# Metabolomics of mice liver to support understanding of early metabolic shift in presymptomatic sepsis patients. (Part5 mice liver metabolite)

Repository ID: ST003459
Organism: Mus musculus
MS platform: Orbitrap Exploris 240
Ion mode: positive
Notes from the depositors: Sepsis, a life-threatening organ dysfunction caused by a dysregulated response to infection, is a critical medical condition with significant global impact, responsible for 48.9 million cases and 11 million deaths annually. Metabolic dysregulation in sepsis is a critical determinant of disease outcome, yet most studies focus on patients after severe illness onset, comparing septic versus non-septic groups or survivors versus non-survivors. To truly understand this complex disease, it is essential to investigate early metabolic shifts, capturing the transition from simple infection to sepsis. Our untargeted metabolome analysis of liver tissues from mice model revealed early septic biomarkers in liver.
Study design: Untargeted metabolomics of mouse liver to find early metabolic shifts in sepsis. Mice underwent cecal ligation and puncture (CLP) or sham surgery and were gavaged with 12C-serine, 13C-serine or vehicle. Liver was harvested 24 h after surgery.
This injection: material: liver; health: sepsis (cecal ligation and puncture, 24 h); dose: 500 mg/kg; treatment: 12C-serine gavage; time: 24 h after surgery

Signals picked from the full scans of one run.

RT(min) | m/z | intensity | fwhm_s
0.11 | 248.900 | 1.2e5 | 16
0.14 | 403.860 | 8.3e4 | 18
0.14 | 485.811 | 7.9e4 | 52
0.16 | 118.086 | 9.3e5 | 5
0.16 | 417.840 | 1.3e5 | 27
0.18 | 191.972 | 3.9e5 | 53
0.18 | 88.968 | 1.7e5 | 12
0.18 | 118.979 | 1.1e5 | 13
0.18 | 164.984 | 1.1e5 | 13
0.19 | 104.963 | 3.4e5 | 17
0.19 | 173.029 | 2.2e5 | 23
0.19 | 81.954 | 2.1e5 | 21
0.19 | 98.980 | 1.2e5 | 21
0.19 | 115.963 | 1.1e5 | 57
0.19 | 97.966 | 1.0e5 | 31
0.19 | 173.961 | 8.0e4 | 46
0.19 | 137.970 | 7.9e4 | 58
0.20 | 79.956 | 4.8e5 | 21
0.20 | 264.873 | 3.1e5 | 52
0.20 | 263.889 | 2.6e5 | 51
0.20 | 96.982 | 2.3e5 | 27
0.20 | 103.979 | 7.9e4 | 19
0.21 | 282.883 | 1.2e5 | 51
0.21 | 308.900 | 1.0e5 | 52
0.21 | 281.899 | 8.5e4 | 51
0.22 | 121.954 | 7.4e4 | 60
0.25 | 159.013 | 7.0e5 | 33
0.27 | 118.086 | 8.1e5 | 6
0.28 | 258.901 | 8.1e4 | 40
0.29 | 431.819 | 3.9e5 | 40
0.31 | 157.018 | 7.7e4 | 29
0.32 | 418.811 | 1.0e5 | 49
0.34 | 429.824 | 9.9e4 | 37
0.37 | 89.964 | 5.0e5 | 15
0.37 | 400.800 | 1.8e5 | 48
0.49 | 118.086 | 7.9e5 | 6
0.51 | 84.044 | 3.2e5 | 31
0.53 | 118.086 | 8.0e5 | 5
0.53 | 462.825 | 2.7e5 | 47
0.55 | 89.964 | 6.2e5 | 11
